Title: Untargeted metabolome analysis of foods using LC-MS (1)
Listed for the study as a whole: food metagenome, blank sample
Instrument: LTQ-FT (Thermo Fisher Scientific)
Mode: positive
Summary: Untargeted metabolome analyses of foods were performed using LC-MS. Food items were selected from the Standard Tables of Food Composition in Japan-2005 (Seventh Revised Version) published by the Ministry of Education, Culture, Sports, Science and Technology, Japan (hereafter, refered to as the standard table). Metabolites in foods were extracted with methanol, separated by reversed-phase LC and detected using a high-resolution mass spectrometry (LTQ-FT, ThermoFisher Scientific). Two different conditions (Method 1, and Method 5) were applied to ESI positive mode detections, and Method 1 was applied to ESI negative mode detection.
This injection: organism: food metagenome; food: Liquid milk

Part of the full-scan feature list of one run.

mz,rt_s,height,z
403.174,4239,3.2e3,-
374.218,4239,2.8e3,-
418.298,4239,2.6e3,-
241.180,4242,4.5e3,-
377.285,4242,3.1e3,-
355.229,4248,1.2e4,1
843.094,4248,6.6e3,-
397.240,4248,3.0e3,-
454.251,4250,3.3e3,-
404.282,4253,8.5e3,-
846.074,4253,3.2e3,-
395.223,4255,4.6e3,-
276.216,4255,4.5e3,-
374.236,4255,2.7e3,-
723.200,4257,4.5e3,-
519.212,4257,4.1e3,-
381.243,4257,3.2e3,-
411.195,4261,3.5e3,-
383.202,4261,3.5e3,-
414.233,4261,2.7e3,-
1127.618,4264,4.4e3,-
520.710,4266,2.9e3,-
344.267,4269,3.5e3,-
337.221,4269,2.6e3,-
295.226,4271,6.6e3,-
406.264,4271,3.6e3,-
560.757,4271,3.2e3,-
281.247,4274,3.7e3,-
344.243,4274,3.6e3,-
411.198,4274,3.2e3,-
422.294,4277,8.9e3,-
1381.018,4277,4.1e3,-
314.269,4277,2.8e3,-
341.250,4279,1.4e4,-
450.321,4279,9.0e3,-
313.237,4279,6.7e3,-
964.820,4279,6.6e3,-
391.250,4279,4.9e3,-
520.335,4281,3.5e3,-
293.211,4281,3.3e3,-
444.297,4281,3.1e3,-
257.193,4281,2.9e3,-
245.174,4282,4.3e3,-
253.086,4282,2.9e3,-
399.252,4282,2.7e3,-
426.288,4284,1.4e4,-
332.315,4284,3.8e3,-
381.245,4284,3.6e3,-
347.261,4284,3.0e3,-
1120.596,4287,5.0e3,-
959.681,4287,4.9e3,-
382.280,4287,4.2e3,-
360.277,4289,5.5e3,-
362.254,4289,4.7e3,-
329.232,4289,4.3e3,-
376.287,4292,9.6e3,-
1124.110,4292,5.5e3,-
385.200,4292,5.3e3,-
1122.379,4292,4.3e3,-
342.251,4292,4.0e3,-
686.243,4292,3.4e3,-
383.203,4294,3.5e3,-
363.292,4294,3.2e3,-
390.303,4296,4.4e3,-
365.271,4296,4.0e3,-
399.177,4296,3.9e3,-
431.243,4296,3.7e3,-
707.220,4299,7.0e3,-
429.206,4299,6.5e3,-
325.113,4301,1.1e4,1
406.260,4301,4.2e3,-
272.222,4301,2.9e3,-
394.298,4303,7.5e3,-
269.211,4303,3.4e3,-
380.265,4303,2.9e3,-
378.285,4306,7.5e3,-
348.273,4306,3.0e3,-
408.277,4308,1.9e4,1
964.826,4308,5.8e3,-
369.223,4308,4.7e3,-
379.251,4308,3.0e3,-
367.193,4308,2.9e3,-
343.266,4310,1.5e4,-
413.232,4310,7.3e3,-
361.278,4310,3.8e3,-
341.194,4310,3.0e3,-
309.206,4312,3.5e3,-
360.148,4312,3.5e3,-
454.245,4312,3.1e3,-
748.639,4315,5.5e3,-
328.248,4315,3.2e3,-
802.399,4317,8.9e3,-
685.239,4319,1.0e4,-
343.123,4319,4.7e3,-
294.263,4319,3.3e3,-
1120.607,4321,5.8e3,-
520.331,4321,3.8e3,-
560.757,4323,3.6e3,-
266.232,4325,4.6e4,1
501.242,4325,1.8e4,-
280.248,4325,7.6e3,-
959.674,4325,7.5e3,-
420.228,4325,6.7e3,-
432.238,4327,3.9e4,1
409.162,4327,3.3e4,1
271.188,4327,9.6e3,-
750.443,4327,8.6e3,-
488.265,4327,7.9e3,-
967.405,4327,7.3e3,-
448.231,4327,6.0e3,-
799.405,4327,5.9e3,-
673.217,4327,5.4e3,-
764.407,4327,4.0e3,-
791.229,4327,2.6e3,-
425.136,4330,5.9e4,1
285.133,4330,1.5e4,-
457.232,4330,9.0e3,-
562.950,4330,8.4e3,-
561.194,4330,7.7e3,-
795.333,4333,4.4e4,1
385.164,4333,1.2e4,-
471.248,4333,9.2e3,1
267.122,4333,8.2e3,-
498.261,4333,5.0e3,-
732.432,4333,4.0e3,-
764.420,4333,3.8e3,-
327.271,4335,1.1e4,-
794.453,4335,6.7e3,-
445.230,4335,3.9e3,-
312.226,4335,3.3e3,-
748.431,4335,2.7e3,-
843.093,4337,9.2e3,-
826.445,4337,2.9e3,-
373.240,4341,1.3e4,-
480.491,4344,4.1e3,-
750.200,4348,6.8e3,-
172.169,4348,3.5e3,-
347.261,4348,3.2e3,-
328.247,4348,3.2e3,-
427.294,4350,3.6e3,-
309.205,4350,3.3e3,-
297.242,4352,1.1e4,-
332.316,4352,4.8e3,-
396.259,4352,3.4e3,-
364.269,4355,2.2e4,-
422.257,4355,5.1e3,-
379.250,4355,2.6e3,-
390.266,4357,7.8e3,-
422.293,4359,7.1e3,-
385.199,4359,5.5e3,-
404.282,4359,4.8e3,-
327.216,4359,4.5e3,-
257.193,4359,3.5e3,-
346.258,4361,1.6e4,-
378.284,4361,7.8e3,-
360.277,4365,5.4e3,-
395.222,4365,4.9e3,-
382.279,4365,3.4e3,-
283.263,4369,6.6e3,-
639.263,4371,7.7e3,-
458.278,4371,6.4e3,-
311.221,4373,1.4e4,-
253.114,4385,1.9e4,-
253.120,4385,1.7e4,-
253.170,4385,1.1e4,-
562.948,4387,5.7e4,-
517.715,4387,5.4e4,-
962.236,4387,5.1e4,-
524.138,4387,4.6e4,2
959.672,4387,4.6e4,-
750.199,4387,4.2e4,-
675.746,4387,3.9e4,-
967.403,4387,3.4e4,-
855.135,4387,3.2e4,-
856.127,4387,3.1e4,-
677.018,4387,3.0e4,-
253.037,4387,1.5e4,-
253.133,4387,1.0e4,-
614.735,4390,4.6e4,-
563.830,4390,3.8e4,-
857.126,4390,3.5e4,-
603.050,4390,2.2e4,-
612.645,4393,3.5e4,-
847.120,4393,3.5e4,-
253.064,4393,3.1e4,-
520.461,4393,1.9e4,-
253.056,4393,1.6e4,-
747.088,4396,3.6e4,-
413.231,4401,9.5e3,-
967.421,4418,6.5e3,-
674.482,4418,5.0e3,-
480.488,4418,4.9e3,-
195.087,4421,3.2e3,-
387.180,4426,1.1e4,-
396.258,4434,3.2e3,-
325.195,4436,2.9e3,-
1120.591,4439,5.3e3,-
610.559,4439,3.5e3,-
843.095,4443,9.0e3,-
391.250,4443,4.2e3,-
472.255,4443,2.6e3,-
748.639,4445,5.4e3,-
329.230,4445,4.9e3,-
723.190,4445,4.9e3,-
520.337,4448,3.1e3,-
461.193,4448,3.0e3,-
391.284,4451,2.8e4,-
476.277,4451,4.9e3,-
298.246,4451,2.7e3,-
399.179,4453,2.9e3,-
351.213,4455,3.8e3,-
279.231,4455,2.7e3,-
447.218,4457,3.9e3,-
207.158,4457,2.9e3,-
454.242,4460,2.7e3,-
707.218,4463,5.9e3,-
327.216,4469,4.6e3,-
339.233,4469,2.7e3,-
360.238,4471,6.2e3,-
1122.348,4471,5.2e3,-
675.754,4471,3.6e3,-
311.184,4474,7.0e3,-
287.221,4474,5.0e3,-
748.646,4474,4.3e3,-
382.280,4474,3.9e3,-
318.228,4474,3.4e3,-
563.831,4479,5.0e3,-
329.230,4479,4.5e3,-
846.067,4479,3.2e3,-
363.292,4479,2.9e3,-
426.265,4482,3.8e4,1
707.220,4482,6.2e3,-
445.224,4482,3.2e3,-
309.205,4485,3.7e3,-
415.227,4485,2.7e3,-
562.070,4488,4.2e3,-
287.203,4488,4.0e3,-
504.315,4488,2.8e3,-
399.252,4490,3.3e3,-
686.238,4490,3.2e3,-
778.395,4493,4.5e3,-
447.310,4493,3.2e3,-
371.223,4493,3.1e3,-
461.198,4493,2.9e3,-
962.242,4506,7.7e3,-
748.636,4508,5.7e3,-
404.319,4508,3.8e3,-
685.238,4510,9.5e3,-
967.401,4510,4.8e3,-
367.189,4510,3.3e3,-
343.123,4513,5.0e3,-
520.709,4518,3.1e3,-
329.286,4518,2.8e3,-
959.683,4521,5.4e3,-
518.834,4521,3.2e3,-
241.180,4521,3.1e3,-
395.222,4521,3.1e3,-
615.787,4523,2.9e3,-
257.193,4526,7.3e3,-
347.261,4526,5.4e3,-
365.105,4526,4.0e3,-
561.193,4529,5.9e3,-
476.276,4531,2.6e4,1
613.818,4531,9.2e3,-
843.091,4531,7.7e3,-
344.242,4531,3.7e3,-
328.248,4533,4.8e3,-
673.217,4533,4.5e3,-
397.219,4533,3.4e3,-
285.205,4536,3.3e3,-
562.950,4538,6.9e3,-
517.345,4538,2.8e3,-
304.246,4538,2.6e3,-
419.319,4538,2.6e3,-
390.266,4541,6.5e3,-
330.263,4541,3.3e3,-
483.069,4541,2.9e3,-
395.301,4541,2.7e3,-
247.190,4543,2.0e4,-
404.282,4546,3.9e3,-
229.180,4546,3.9e3,-
686.248,4546,2.8e3,-
356.229,4548,3.6e3,-
405.230,4548,2.6e3,-
452.276,4551,6.7e3,-
374.288,4551,3.5e3,-
461.195,4551,3.0e3,-
207.159,4551,3.0e3,-
472.257,4551,2.7e3,-
447.217,4553,5.0e3,-
343.211,4553,3.4e3,-
396.259,4556,3.5e3,-
613.689,4556,3.0e3,-
483.721,4558,2.8e3,-
332.243,4558,2.6e3,-
283.226,4560,3.5e3,-
832.501,4563,5.5e3,-
518.834,4563,3.2e3,-
490.174,4563,2.7e3,-
449.148,4566,8.9e3,-
337.227,4569,2.6e3,-
304.249,4569,2.6e3,-
788.479,4574,7.6e3,-
1127.636,4574,4.6e3,-
959.675,4574,4.4e3,-
397.221,4574,3.4e3,-
279.232,4574,2.7e3,-
441.267,4576,3.0e3,-
519.210,4579,5.1e3,-
686.235,4579,3.4e3,-
404.321,4579,3.4e3,-
374.236,4581,3.1e3,-
744.451,4583,9.5e3,-
371.226,4583,3.2e3,-
329.004,4583,3.2e3,-
290.232,4583,2.8e3,-
314.269,4583,2.6e3,-
360.277,4584,8.9e3,-
962.236,4584,7.1e3,-
383.259,4587,3.5e3,-
436.273,4587,3.1e3,-
614.737,4590,6.7e3,-
431.240,4590,3.5e3,-
700.425,4595,9.9e3,1
369.224,4597,7.5e3,-
562.070,4597,6.3e3,-
483.720,4597,3.3e3,-
325.256,4597,2.8e3,-
707.221,4600,5.1e3,-
301.237,4600,3.6e3,-
748.639,4602,4.7e3,-
325.197,4602,3.3e3,-
360.149,4602,3.3e3,-
454.248,4602,2.9e3,-
311.221,4605,1.8e4,-
876.534,4605,8.2e3,-
362.254,4605,5.1e3,-
656.400,4608,7.7e3,-
967.412,4608,5.8e3,-
1124.109,4608,5.0e3,-
245.210,4608,4.0e3,-
460.300,4608,3.7e3,-
362.214,4608,3.3e3,-
348.274,4608,2.8e3,-
295.226,4610,8.9e3,-
610.565,4610,4.2e3,-
472.250,4610,3.0e3,-
346.258,4612,2.5e4,-
422.256,4612,8.3e3,-
750.202,4612,6.9e3,-
959.676,4612,5.9e3,-
461.195,4612,2.7e3,-
286.677,4615,8.0e3,-
472.258,4615,4.5e3,-
541.463,4615,3.8e3,-
847.064,4615,3.8e3,-
460.306,4615,3.6e3,-
376.233,4615,3.3e3,-
247.190,4617,3.9e4,1
832.504,4617,2.0e4,1
614.737,4617,6.8e3,-
361.278,4617,5.6e3,-
204.612,4617,4.7e3,-
329.289,4617,3.4e3,-
444.299,4617,2.8e3,-
304.247,4617,2.7e3,-
612.644,4620,6.4e3,-
612.374,4620,5.1e3,-
339.234,4620,2.9e3,-
300.289,4620,2.9e3,-
396.261,4620,2.8e3,-
364.269,4623,4.4e4,1
804.410,4623,1.6e4,1
378.248,4623,8.7e3,1
374.289,4623,4.4e3,-
229.180,4623,4.1e3,-
365.105,4623,3.2e3,-
378.285,4625,1.3e4,-
516.971,4625,5.8e3,-
483.718,4625,4.0e3,-
461.200,4625,3.4e3,-
771.443,4627,4.1e3,-
788.478,4630,2.6e4,1
964.821,4630,7.8e3,-
560.319,4630,5.4e3,-
771.460,4630,4.7e3,-
272.221,4630,3.3e3,-
315.254,4630,2.9e3,-
518.838,4630,2.9e3,-
686.242,4630,2.7e3,-
562.950,4632,6.8e3,-
255.195,4632,6.2e3,-
673.220,4632,4.9e3,-
286.237,4632,3.4e3,-
374.237,4632,3.2e3,-
379.288,4634,4.1e3,-
563.830,4634,3.9e3,-
517.342,4634,3.2e3,-
613.819,4637,9.0e3,-
441.270,4637,2.7e3,-
